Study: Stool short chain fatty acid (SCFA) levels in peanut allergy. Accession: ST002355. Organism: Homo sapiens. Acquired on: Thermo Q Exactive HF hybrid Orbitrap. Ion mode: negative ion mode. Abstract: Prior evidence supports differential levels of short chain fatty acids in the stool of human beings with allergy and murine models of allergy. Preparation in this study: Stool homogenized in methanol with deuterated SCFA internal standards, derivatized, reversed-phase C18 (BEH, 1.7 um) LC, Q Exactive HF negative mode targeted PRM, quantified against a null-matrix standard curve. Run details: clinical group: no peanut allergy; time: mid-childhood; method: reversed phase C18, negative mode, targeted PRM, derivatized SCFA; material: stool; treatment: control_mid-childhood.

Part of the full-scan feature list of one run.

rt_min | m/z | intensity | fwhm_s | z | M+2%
4.90 | 207.9843 | 1.1e4 | 3 | - | -
4.90 | 353.8576 | 7.5e3 | 4 | - | -
4.90 | 174.9969 | 7.1e3 | 3 | - | -
4.90 | 194.9328 | 6.4e3 | 4 | - | -
4.90 | 159.8861 | 6.1e3 | 9 | - | -
4.90 | 168.9804 | 6.0e3 | 4 | - | -
4.91 | 452.9238 | 5.9e3 | 6 | - | -
4.91 | 220.9500 | 5.6e3 | 7 | - | -
4.91 | 253.9039 | 5.4e3 | 3 | - | -
4.91 | 175.9682 | 9.0e3 | 83 | - | -
4.91 | 182.9768 | 6.3e3 | 20 | - | -
4.91 | 254.9900 | 5.9e3 | 4 | - | -
4.91 | 369.9063 | 5.6e3 | 2 | - | -
4.92 | 313.8724 | 6.1e3 | 4 | - | -
4.93 | 264.9097 | 8.0e3 | 10 | - | -
4.93 | 185.0274 | 5.9e3 | 3 | - | -
4.93 | 372.9037 | 5.9e3 | 4 | - | -
4.93 | 227.9128 | 6.6e3 | 6 | - | -
4.94 | 184.9181 | 1.4e4 | 18 | - | -
4.94 | 196.8527 | 5.8e3 | 3 | - | -
4.94 | 211.9923 | 5.7e3 | 5 | - | -
4.94 | 200.8897 | 5.5e3 | 3 | - | -
4.94 | 228.9029 | 7.1e3 | 8 | - | -
4.94 | 233.9106 | 6.7e3 | 9 | - | -
4.94 | 182.9881 | 6.3e3 | 1 | - | -
4.94 | 289.8907 | 5.6e3 | 3 | - | -
4.94 | 235.0036 | 5.5e3 | 4 | - | -
4.95 | 207.9840 | 1.1e4 | 3 | - | -
4.95 | 191.1074 | 7.7e3 | 14 | - | -
4.95 | 273.9237 | 7.7e3 | 9 | - | -
4.95 | 174.8284 | 7.6e3 | 2 | - | -
4.95 | 323.9011 | 7.2e3 | 32 | - | -
4.95 | 251.8818 | 5.9e3 | 6 | - | -
4.95 | 344.8224 | 5.7e3 | 8 | - | -
4.95 | 235.9903 | 2.3e4 | 3 | - | -
4.95 | 308.0894 | 1.1e4 | 3 | - | -
4.95 | 174.9967 | 7.2e3 | 4 | - | -
4.95 | 273.0173 | 6.2e3 | 3 | - | -
4.96 | 185.0063 | 6.8e3 | 22 | - | -
4.96 | 227.9128 | 6.7e3 | 6 | - | -
4.96 | 410.8132 | 6.0e3 | 6 | - | -
4.96 | 156.9869 | 5.8e3 | 7 | - | -
4.96 | 203.0559 | 5.6e3 | 4 | - | -
4.96 | 231.8714 | 7.4e3 | 18 | - | -
4.96 | 298.9406 | 6.5e3 | 22 | - | -
4.96 | 151.0117 | 6.0e3 | 3 | - | -
4.96 | 299.0164 | 5.9e3 | 3 | - | -
4.96 | 182.0566 | 5.8e3 | 4 | - | -
4.97 | 353.8570 | 6.9e3 | 4 | - | -
4.97 | 249.9641 | 6.2e3 | 23 | - | -
4.98 | 222.9062 | 7.8e3 | 23 | - | -
4.98 | 237.9077 | 6.2e3 | 13 | - | -
4.98 | 202.9182 | 5.9e3 | 7 | - | -
4.98 | 235.8613 | 2.3e4 | 3 | - | -
4.98 | 174.8282 | 6.0e3 | 3 | - | -
4.98 | 205.7872 | 5.6e3 | 5 | - | -
4.98 | 210.9402 | 5.4e3 | 4 | - | -
4.98 | 243.1239 | 8.5e3 | 2 | - | -
4.98 | 172.8315 | 7.7e3 | 25 | - | -
4.98 | 185.0273 | 7.0e3 | 2 | - | -
4.99 | 196.0725 | 7.1e3 | 7 | - | -
4.99 | 318.8754 | 7.9e3 | 28 | - | -
4.99 | 257.8569 | 6.8e3 | 14 | - | -
4.99 | 252.9967 | 6.7e3 | 9 | - | -
4.99 | 154.0138 | 6.0e3 | 9 | - | -
4.99 | 299.8281 | 5.6e3 | 2 | - | -
5.00 | 207.9841 | 1.0e4 | 3 | - | -
5.00 | 240.9029 | 7.2e3 | 4 | - | -
5.00 | 235.9905 | 2.3e4 | 3 | - | -
5.00 | 369.9063 | 6.6e3 | 6 | - | -
5.00 | 266.8511 | 6.0e3 | 8 | - | -
5.00 | 319.8881 | 5.5e3 | 6 | - | -
5.00 | 308.9166 | 5.4e3 | 4 | - | -
5.01 | 270.0558 | 6.6e3 | 3 | - | -
5.01 | 289.0948 | 5.3e3 | 2 | - | -
5.02 | 160.9151 | 5.5e3 | 5 | - | -
5.02 | 194.9327 | 5.5e3 | 2 | - | -
5.02 | 194.9055 | 8.4e3 | 61 | - | -
5.02 | 185.0815 | 6.4e3 | 5 | - | -
5.02 | 261.8800 | 5.7e3 | 6 | - | -
5.02 | 220.9499 | 5.6e3 | 5 | - | -
5.03 | 209.9293 | 5.8e3 | 2 | - | -
5.03 | 261.8136 | 7.1e3 | 46 | - | -
5.03 | 264.9098 | 6.5e3 | 4 | - | -
5.03 | 174.9291 | 6.3e3 | 2 | - | -
5.04 | 333.8987 | 1.1e4 | 51 | - | -
5.04 | 227.9014 | 5.8e3 | 2 | - | -
5.05 | 360.1056 | 1.1e4 | 6 | - | -
5.05 | 309.9139 | 5.4e3 | 8 | - | -
5.05 | 235.9905 | 2.2e4 | 3 | - | -
5.05 | 292.0693 | 1.6e4 | 3 | - | -
5.05 | 207.9840 | 1.2e4 | 6 | - | -
5.05 | 174.8282 | 8.7e3 | 6 | - | -
5.05 | 174.9965 | 7.8e3 | 9 | - | -
5.05 | 225.1073 | 7.1e3 | 14 | - | -
5.05 | 239.0149 | 5.4e3 | 2 | - | -
5.05 | 172.9573 | 5.4e3 | 4 | - | -
5.06 | 338.0750 | 2.0e4 | 3 | - | -
5.06 | 187.0972 | 5.6e3 | 6 | - | -
5.06 | 168.9804 | 5.4e3 | 7 | - | -
5.06 | 273.0173 | 5.4e3 | 4 | - | -
5.06 | 315.8338 | 8.6e3 | 65 | - | -
5.06 | 446.9068 | 7.0e3 | 10 | - | -
5.06 | 264.8896 | 6.8e3 | 2 | - | -
5.06 | 231.8633 | 5.9e3 | 7 | - | -
5.06 | 175.8255 | 5.8e3 | 7 | - | -
5.06 | 181.9315 | 5.8e3 | 6 | - | -
5.06 | 228.9941 | 5.6e3 | 5 | - | -
5.06 | 359.8532 | 5.6e3 | 4 | - | -
5.07 | 369.8618 | 5.9e3 | 3 | - | -
5.07 | 334.8811 | 5.5e3 | 3 | - | -
5.07 | 341.9061 | 6.3e3 | 13 | - | -
5.07 | 206.9885 | 5.9e3 | 3 | - | -
5.08 | 353.8571 | 7.2e3 | 8 | - | -
5.08 | 410.8132 | 5.9e3 | 5 | - | -
5.08 | 225.0619 | 9.1e3 | 16 | - | -
5.08 | 175.9240 | 6.9e3 | 24 | - | -
5.08 | 194.9268 | 6.7e3 | 6 | - | -
5.08 | 195.9273 | 6.4e3 | 7 | - | -
5.08 | 267.9533 | 5.9e3 | 8 | - | -
5.08 | 210.8341 | 5.8e3 | 2 | - | -
5.08 | 249.0194 | 5.7e3 | 4 | - | -
5.09 | 191.0195 | 1.4e4 | 27 | - | -
5.09 | 212.9107 | 6.8e3 | 7 | - | -
5.09 | 229.1447 | 6.6e3 | 3 | - | -
5.09 | 261.8801 | 5.9e3 | 3 | - | -
5.09 | 209.9293 | 5.4e3 | 6 | - | -
5.10 | 372.9036 | 5.3e3 | 4 | - | -
5.10 | 174.8285 | 8.8e3 | 4 | - | -
5.10 | 191.9309 | 7.0e3 | 3 | - | -
5.10 | 259.9097 | 6.0e3 | 3 | - | -
5.10 | 219.0085 | 5.7e3 | 4 | - | -
5.11 | 239.8873 | 6.9e3 | 5 | - | -
5.11 | 363.8701 | 6.8e3 | 9 | - | -
5.11 | 191.8674 | 5.7e3 | 4 | - | -
5.11 | 243.9264 | 7.5e3 | 35 | - | -
5.12 | 161.9350 | 6.7e3 | 19 | - | -
5.12 | 264.8894 | 6.2e3 | 3 | - | -
5.12 | 236.9992 | 6.2e3 | 13 | - | -
5.12 | 316.8492 | 5.8e3 | 1 | - | -
5.12 | 397.8265 | 5.3e3 | 3 | - | -
5.12 | 228.9941 | 6.2e3 | 1 | - | -
5.12 | 362.9416 | 6.4e3 | 2 | - | -
5.12 | 172.8673 | 6.2e3 | 9 | - | -
5.12 | 294.9862 | 5.9e3 | 4 | - | -
5.12 | 227.9128 | 5.6e3 | 5 | - | -
5.12 | 163.0394 | 5.5e3 | 5 | - | -
5.13 | 323.1002 | 2.2e4 | 4 | - | -
5.13 | 307.9168 | 1.0e4 | 32 | - | -
5.13 | 263.1041 | 8.7e3 | 29 | - | -
5.13 | 317.8309 | 5.8e3 | 8 | - | -
5.13 | 207.9842 | 1.0e4 | 4 | - | -
5.13 | 200.9193 | 8.8e3 | 46 | - | -
5.13 | 273.9237 | 7.3e3 | 36 | - | -
5.13 | 218.9885 | 6.2e3 | 3 | - | -
5.13 | 203.8794 | 5.6e3 | 3 | - | -
5.13 | 188.9072 | 5.4e3 | 6 | - | -
5.14 | 359.8531 | 5.8e3 | 2 | - | -
5.14 | 283.9297 | 5.5e3 | 7 | - | -
5.14 | 156.9869 | 6.7e3 | 4 | - | -
5.14 | 308.1369 | 6.4e3 | 2 | - | -
5.15 | 235.8632 | 2.0e4 | 2 | - | -
5.15 | 256.8900 | 1.4e4 | 12 | - | -
5.15 | 327.8599 | 6.8e3 | 34 | - | -
5.16 | 159.8861 | 6.6e3 | 8 | - | -
5.16 | 264.9096 | 6.4e3 | 6 | - | -
5.16 | 218.8675 | 6.3e3 | 14 | - | -
5.16 | 200.9978 | 6.3e3 | 2 | - | -
5.16 | 218.8689 | 6.1e3 | 5 | - | -
5.16 | 273.8849 | 5.8e3 | 3 | - | -
5.16 | 163.0394 | 6.2e3 | 12 | - | -
5.16 | 235.9898 | 2.1e4 | 2 | - | -
5.16 | 219.9232 | 1.4e4 | 5 | - | -
5.16 | 272.8993 | 1.1e4 | 77 | - | -
5.16 | 389.0255 | 1.0e4 | 3 | - | -
5.16 | 174.9967 | 7.3e3 | 4 | - | -
5.16 | 221.9500 | 7.2e3 | 5 | - | -
5.16 | 258.8876 | 6.9e3 | 5 | - | -
5.16 | 237.9076 | 5.7e3 | 1 | - | -
5.17 | 393.0373 | 2.1e4 | 3 | - | -
5.17 | 397.9729 | 1.4e4 | 3 | - | -
5.17 | 360.9781 | 9.7e3 | 4 | - | -
5.17 | 259.8975 | 9.6e3 | 72 | - | -
5.17 | 361.0561 | 2.1e4 | 3 | - | -
5.17 | 475.9893 | 1.5e4 | 4 | - | -
5.17 | 365.0042 | 1.5e4 | 3 | - | -
5.17 | 402.9971 | 8.8e3 | 3 | - | -
5.17 | 362.9756 | 8.6e3 | 2 | - | -
5.17 | 457.9845 | 8.0e3 | 2 | - | -
5.17 | 396.9544 | 7.4e3 | 2 | - | -
5.17 | 157.0863 | 5.7e3 | 5 | - | -
5.17 | 363.0045 | 5.5e3 | 3 | - | -
5.18 | 377.0722 | 1.3e4 | 3 | - | -
5.18 | 389.9412 | 1.1e4 | 3 | - | -
5.18 | 236.7590 | 1.1e4 | 5 | - | -
5.18 | 291.0079 | 8.5e3 | 2 | - | -
5.18 | 383.0287 | 8.3e3 | 3 | - | -
5.18 | 398.9519 | 7.6e3 | 2 | - | -
5.18 | 165.0550 | 7.3e3 | 2 | - | -
5.18 | 377.0597 | 7.1e3 | 2 | - | -
